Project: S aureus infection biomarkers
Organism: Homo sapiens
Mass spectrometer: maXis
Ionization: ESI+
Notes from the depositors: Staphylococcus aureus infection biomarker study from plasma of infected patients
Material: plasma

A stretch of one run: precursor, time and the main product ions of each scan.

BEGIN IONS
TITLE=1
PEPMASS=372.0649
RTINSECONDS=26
196.034 100
221.001 14
197.036 12
372.069 9
191.040 7
135.003 5
116.993 5
223.104 4
132.988 3
174.050 2
227.053 2
END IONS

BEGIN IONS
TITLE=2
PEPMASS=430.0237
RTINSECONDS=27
196.034 100
372.065 62
221.004 19
197.038 11
210.052 8
373.079 6
159.003 5
160.982 4
104.994 4
198.995 4
134.996 4
191.037 3
254.111 3
162.998 3
END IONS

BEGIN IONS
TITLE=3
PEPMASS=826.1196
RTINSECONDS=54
622.030 100
188.070 43
623.033 17
205.097 10
189.075 9
624.027 4
540.007 3
END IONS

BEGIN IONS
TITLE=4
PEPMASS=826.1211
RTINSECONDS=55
622.027 100
188.070 46
623.029 16
205.099 9
189.076 6
644.010 4
206.102 3
144.081 2
539.979 2
146.065 2
248.982 2
540.019 2
452.794 2
END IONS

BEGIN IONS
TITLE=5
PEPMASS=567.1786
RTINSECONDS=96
277.085 100
259.072 47
278.084 14
344.128 13
345.120 8
335.064 7
395.120 6
479.189 6
219.064 6
303.055 6
134.010 6
210.053 5
244.039 4
295.091 4
END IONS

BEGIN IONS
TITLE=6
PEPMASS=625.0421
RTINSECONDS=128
622.028 100
623.032 33
540.006 17
477.991 8
558.018 5
393.972 5
455.989 5
541.010 4
475.995 4
413.974 3
331.954 3
415.974 3
351.959 2
END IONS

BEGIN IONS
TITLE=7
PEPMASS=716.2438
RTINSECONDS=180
333.088 100
106.065 55
248.141 44
201.068 28
276.132 26
334.091 25
217.062 22
353.133 22
99.090 20
160.041 19
259.072 19
143.080 17
379.116 13
200.036 12
END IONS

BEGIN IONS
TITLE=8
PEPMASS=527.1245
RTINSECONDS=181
218.091 100
350.116 55
160.042 49
304.110 44
106.064 37
298.118 36
174.057 35
324.139 26
271.132 25
175.084 23
297.114 21
201.062 21
147.092 20
307.107 19
END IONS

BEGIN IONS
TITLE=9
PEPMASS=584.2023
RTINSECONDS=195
106.066 100
333.090 62
160.042 56
259.068 32
178.084 29
201.065 25
249.090 24
298.113 21
173.070 20
223.111 20
206.078 19
115.086 17
200.038 17
350.114 14
END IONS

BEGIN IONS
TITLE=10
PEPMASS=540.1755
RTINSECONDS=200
106.065 100
333.089 88
259.071 53
201.065 53
160.042 47
178.086 41
264.097 28
206.081 27
173.071 26
200.037 24
213.066 21
223.107 21
249.090 18
334.093 17
END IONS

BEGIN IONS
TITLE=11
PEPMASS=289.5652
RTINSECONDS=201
114.036 100
160.042 70
106.065 30
179.033 30
161.023 24
265.047 22
226.039 19
215.079 18
125.001 15
97.991 13
143.010 13
189.020 12
142.030 12
247.039 11
END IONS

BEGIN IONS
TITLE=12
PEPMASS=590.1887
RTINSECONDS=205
352.125 100
430.104 93
468.223 68
106.065 39
387.163 26
315.142 25
431.108 25
333.092 23
271.067 22
353.128 21
270.119 16
403.126 15
469.222 14
349.116 13
END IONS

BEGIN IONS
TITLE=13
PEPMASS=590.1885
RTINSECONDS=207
352.127 100
430.103 87
468.221 48
315.144 24
387.164 19
271.070 19
353.127 19
106.065 18
270.121 13
436.198 12
469.226 12
431.105 12
160.043 11
333.092 10
END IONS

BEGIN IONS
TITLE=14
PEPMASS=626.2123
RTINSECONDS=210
106.064 100
623.033 77
333.089 58
160.043 39
624.037 37
281.114 35
201.065 31
264.088 30
259.070 28
248.140 27
236.090 23
99.092 21
143.080 18
115.085 16
END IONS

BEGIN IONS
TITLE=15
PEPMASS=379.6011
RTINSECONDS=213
143.080 100
160.043 37
114.036 19
115.050 19
132.045 17
151.982 14
259.067 13
274.066 12
213.063 11
161.072 10
320.068 9
173.069 8
201.068 7
241.032 5
END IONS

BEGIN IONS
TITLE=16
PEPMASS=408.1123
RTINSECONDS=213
143.082 100
160.041 37
115.049 19
114.037 14
122.027 12
177.030 11
144.084 10
274.062 10
161.070 9
177.999 9
132.044 9
161.046 8
235.013 7
201.064 6
END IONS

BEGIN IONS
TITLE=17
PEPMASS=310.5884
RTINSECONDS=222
217.048 100
199.037 62
132.081 22
160.042 18
143.082 18
114.037 18
218.050 15
207.063 14
189.052 11
181.023 10
226.039 9
235.060 9
115.051 8
260.053 8
END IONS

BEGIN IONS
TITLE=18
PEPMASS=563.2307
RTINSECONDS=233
389.229 100
143.080 80
160.042 63
191.116 39
217.031 25
262.119 21
219.111 20
199.020 17
331.228 15
295.202 14
201.067 14
313.217 12
390.239 10
192.118 9
END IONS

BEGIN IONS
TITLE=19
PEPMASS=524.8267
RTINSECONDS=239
133.087 100
177.113 42
89.059 20
103.040 18
324.140 9
329.208 8
160.043 8
144.067 8
239.153 7
221.141 7
222.142 7
87.041 7
174.057 7
347.230 7
END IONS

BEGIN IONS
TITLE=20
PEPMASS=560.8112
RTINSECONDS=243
313.215 100
133.085 50
295.205 40
331.225 40
177.110 35
301.210 22
253.196 19
102.069 19
227.176 16
283.210 15
267.208 14
314.212 13
185.099 12
332.237 11
END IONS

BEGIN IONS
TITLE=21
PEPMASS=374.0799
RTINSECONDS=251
159.054 100
104.050 38
160.044 27
114.038 22
215.043 19
117.057 10
105.053 7
243.043 7
154.033 6
197.036 5
169.043 4
142.033 4
200.039 4
216.048 3
END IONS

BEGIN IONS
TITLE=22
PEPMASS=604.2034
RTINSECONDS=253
526.227 100
160.042 93
143.081 76
445.167 37
373.145 35
333.086 34
376.097 30
527.233 26
604.198 25
223.067 20
494.201 20
132.047 19
326.144 19
356.124 19
END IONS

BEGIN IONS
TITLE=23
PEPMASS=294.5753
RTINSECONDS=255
217.049 100
143.079 48
199.037 48
160.041 17
114.037 16
181.027 15
173.073 12
218.056 10
226.037 9
201.061 9
115.050 9
190.021 8
235.065 7
178.084 6
END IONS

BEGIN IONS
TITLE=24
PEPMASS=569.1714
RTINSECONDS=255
352.126 100
165.062 76
430.103 68
160.043 66
143.080 45
217.047 28
106.064 24
333.094 23
341.114 22
314.088 21
358.073 20
338.062 20
201.067 18
178.085 16
END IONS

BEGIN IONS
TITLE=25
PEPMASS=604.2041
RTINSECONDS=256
526.227 100
373.148 37
445.169 35
527.228 28
328.126 22
223.068 18
604.204 18
494.200 16
326.146 10
165.063 8
446.170 8
560.215 6
197.089 5
374.151 5
END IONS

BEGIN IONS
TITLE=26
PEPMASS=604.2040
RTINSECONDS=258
526.226 100
445.169 39
373.146 33
527.227 33
328.126 25
223.070 17
604.205 14
494.201 14
326.148 13
374.152 8
197.089 7
245.090 7
446.176 6
329.132 6
END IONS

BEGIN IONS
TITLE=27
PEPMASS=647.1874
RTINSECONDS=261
143.080 100
160.042 70
333.089 31
338.076 25
457.079 22
106.064 17
114.037 16
336.067 13
162.037 13
201.066 12
217.063 12
514.101 11
248.144 11
144.081 10
END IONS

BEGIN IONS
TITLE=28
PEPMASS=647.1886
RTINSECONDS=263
160.043 100
143.082 94
457.081 36
333.088 26
106.066 24
114.037 21
259.070 19
336.065 15
338.081 13
276.136 12
100.076 12
177.031 12
161.042 12
132.044 12
END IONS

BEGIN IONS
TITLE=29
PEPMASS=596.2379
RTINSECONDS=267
106.066 100
333.087 50
215.100 32
201.080 29
158.080 23
259.073 23
160.042 21
178.086 16
159.073 14
306.147 14
213.067 13
173.067 13
206.081 13
172.099 12
END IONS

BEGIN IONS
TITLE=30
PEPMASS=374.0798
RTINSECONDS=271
159.055 100
104.050 30
160.043 26
114.036 25
215.045 16
117.057 8
197.038 6
243.041 5
132.043 5
200.037 4
154.032 3
161.045 3
105.054 3
111.017 3
END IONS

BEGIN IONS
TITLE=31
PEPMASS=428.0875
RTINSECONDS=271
182.025 100
160.041 12
183.020 10
299.128 6
117.056 6
352.118 6
93.072 6
133.086 5
322.116 5
146.030 5
191.072 5
END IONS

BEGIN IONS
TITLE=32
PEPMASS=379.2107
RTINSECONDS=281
197.081 100
154.063 14
182.058 11
151.078 8
337.208 7
207.084 6
165.052 5
130.998 5
END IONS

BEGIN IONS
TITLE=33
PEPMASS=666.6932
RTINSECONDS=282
143.083 100
160.042 98
622.029 23
114.035 22
338.083 21
514.104 20
333.090 19
315.101 15
411.079 14
177.995 13
315.135 10
320.073 10
259.075 9
334.086 8
END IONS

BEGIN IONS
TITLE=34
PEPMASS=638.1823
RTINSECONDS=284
143.081 100
461.323 85
160.042 80
457.083 41
338.079 36
462.326 26
336.062 23
333.090 18
114.038 11
320.069 11
259.070 9
201.064 8
241.031 8
132.045 7
END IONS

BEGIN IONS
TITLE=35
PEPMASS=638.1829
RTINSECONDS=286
461.325 100
143.081 91
160.044 50
462.328 31
457.087 25
333.086 20
241.027 19
338.077 18
259.067 14
286.078 14
201.067 13
217.063 13
132.047 9
336.072 8
END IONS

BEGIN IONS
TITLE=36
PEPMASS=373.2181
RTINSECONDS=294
243.120 100
373.221 36
244.124 10
245.921 6
297.981 6
165.095 5
257.125 5
107.084 5
END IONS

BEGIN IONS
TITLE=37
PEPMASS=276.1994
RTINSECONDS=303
219.056 100
201.046 19
219.025 4
END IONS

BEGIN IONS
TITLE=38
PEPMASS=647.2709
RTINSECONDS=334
299.138 100
647.271 30
300.140 20
255.113 18
441.166 15
443.180 13
190.085 11
301.115 10
327.133 9
329.146 9
442.171 8
284.117 7
413.166 6
271.137 6
END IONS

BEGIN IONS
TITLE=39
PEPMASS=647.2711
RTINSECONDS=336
299.137 100
300.142 22
647.273 19
441.165 11
327.132 11
255.111 9
443.177 9
301.118 8
205.097 8
190.086 8
286.132 7
329.147 6
271.144 5
413.171 4
END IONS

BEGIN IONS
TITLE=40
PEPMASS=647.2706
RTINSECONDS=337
299.138 100
300.141 23
647.269 14
441.161 13
443.182 12
313.152 12
301.119 11
327.136 11
255.115 9
190.084 6
205.097 5
444.182 5
413.169 5
411.157 5
END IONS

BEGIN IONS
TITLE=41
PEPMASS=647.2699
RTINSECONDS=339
313.155 100
647.271 33
255.114 30
299.136 26
443.177 25
271.109 23
341.147 20
314.157 19
441.162 19
300.143 16
120.079 13
190.083 12
315.132 12
229.096 10
END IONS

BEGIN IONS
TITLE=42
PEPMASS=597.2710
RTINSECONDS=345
311.138 100
597.273 86
297.122 82
312.143 32
298.129 25
299.138 14
279.112 8
313.155 8
285.120 7
253.127 6
580.264 6
465.226 5
227.116 5
537.247 4
END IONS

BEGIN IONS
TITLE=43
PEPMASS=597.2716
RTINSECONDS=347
297.123 100
311.140 76
597.272 76
312.144 19
299.137 17
298.128 11
279.117 9
339.179 8
313.144 8
285.120 5
225.100 5
523.240 4
342.151 4
451.214 4
END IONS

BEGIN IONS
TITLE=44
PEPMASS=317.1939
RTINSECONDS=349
141.055 100
169.049 88
95.048 45
113.058 40
167.037 12
97.063 12
170.052 10
125.024 7
123.046 6
227.060 6
142.052 6
114.065 6
189.043 4
96.043 4
END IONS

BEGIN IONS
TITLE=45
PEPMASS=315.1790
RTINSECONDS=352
125.022 100
167.033 33
139.039 13
97.029 5
157.046 5
111.040 4
168.033 4
126.024 3
113.059 3
95.052 2
223.095 2
END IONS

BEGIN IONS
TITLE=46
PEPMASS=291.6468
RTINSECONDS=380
184.072 100
216.978 75
190.961 40
104.106 33
228.979 23
198.967 23
124.999 16
136.931 16
210.967 16
154.942 15
180.957 13
112.990 12
172.952 11
131.000 11
END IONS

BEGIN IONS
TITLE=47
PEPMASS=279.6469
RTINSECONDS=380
184.072 100
190.962 53
216.978 48
104.106 34
124.998 27
198.965 16
136.930 16
172.952 15
228.977 13
131.000 12
154.942 10
149.012 10
180.957 10
162.945 7
END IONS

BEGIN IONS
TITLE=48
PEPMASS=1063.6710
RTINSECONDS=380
520.339 100
544.339 95
184.073 41
1063.671 27
545.342 27
521.342 26
104.106 19
502.329 5
546.345 5
526.329 4
522.346 4
542.321 3
185.076 2
END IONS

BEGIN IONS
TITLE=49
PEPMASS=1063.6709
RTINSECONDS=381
520.339 100
544.339 93
184.073 47
545.342 26
521.342 26
104.106 23
1063.671 18
502.328 5
542.321 5
526.329 5
546.345 5
522.346 4
185.076 2
483.248 2
END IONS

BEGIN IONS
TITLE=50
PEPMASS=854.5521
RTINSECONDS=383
542.322 100
483.247 94
104.106 33
543.323 28
484.253 22
146.981 4
542.240 4
485.259 3
184.078 3
86.093 2
544.330 2
END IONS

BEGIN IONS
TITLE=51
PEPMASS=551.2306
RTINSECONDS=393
184.073 100
185.076 45
186.080 29
104.105 23
548.360 11
478.331 8
86.097 7
124.998 6
106.108 5
184.039 5
206.117 5
282.030 4
369.214 4
238.939 4
END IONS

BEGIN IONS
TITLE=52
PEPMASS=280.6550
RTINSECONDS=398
184.072 100
190.961 67
216.977 37
124.998 25
172.953 24
198.967 22
240.102 18
181.023 18
104.107 16
165.005 15
128.982 15
118.921 15
162.942 13
214.961 11
END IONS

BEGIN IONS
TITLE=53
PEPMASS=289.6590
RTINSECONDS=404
256.002 100
184.073 78
214.940 74
237.992 29
188.924 24
124.999 20
240.100 18
270.967 17
231.928 17
274.009 16
272.992 14
206.945 14
104.107 13
181.023 13
END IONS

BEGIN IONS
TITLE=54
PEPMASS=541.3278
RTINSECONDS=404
485.262 100
104.106 55
339.288 24
504.342 17
146.981 15
184.073 13
475.212 11
240.098 7
216.978 6
339.218 6
486.264 5
505.349 5
340.291 4
504.273 3
END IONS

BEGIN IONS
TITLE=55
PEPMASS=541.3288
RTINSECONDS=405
485.264 100
104.107 60
339.287 21
146.981 19
184.071 14
504.345 11
486.265 8
475.211 8
216.978 6
240.097 5
339.219 5
105.110 4
86.097 4
505.349 4
END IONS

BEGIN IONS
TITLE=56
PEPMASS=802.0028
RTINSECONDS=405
104.106 100
184.072 75
485.264 41
544.335 28
504.340 21
486.265 9
105.107 8
198.087 6
185.076 5
522.360 5
545.335 5
546.339 5
339.289 4
86.096 4
END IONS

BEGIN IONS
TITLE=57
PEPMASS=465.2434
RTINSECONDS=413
465.246 100
292.300 22
409.187 15
184.069 13
391.164 8
223.059 6
125.000 6
137.063 6
310.309 6
169.052 6
126.006 6
END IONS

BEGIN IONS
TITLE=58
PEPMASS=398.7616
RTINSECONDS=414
337.204 100
319.194 21
184.070 20
163.015 13
355.210 11
313.202 11
338.210 10
216.975 9
86.097 9
124.996 8
331.218 7
264.265 6
262.249 6
161.130 6
END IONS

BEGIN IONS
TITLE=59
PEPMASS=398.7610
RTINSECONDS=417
337.204 100
184.074 23
319.192 22
338.209 20
163.017 16
331.211 15
355.216 13
125.000 11
117.957 10
313.204 9
104.107 6
262.247 6
79.052 6
116.962 6
END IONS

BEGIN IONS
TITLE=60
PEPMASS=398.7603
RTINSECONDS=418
337.202 100
319.191 26
184.071 23
163.014 23
355.215 17
313.202 15
338.202 15
181.022 13
331.215 13
216.975 12
86.092 9
198.967 9
339.216 8
239.247 7
END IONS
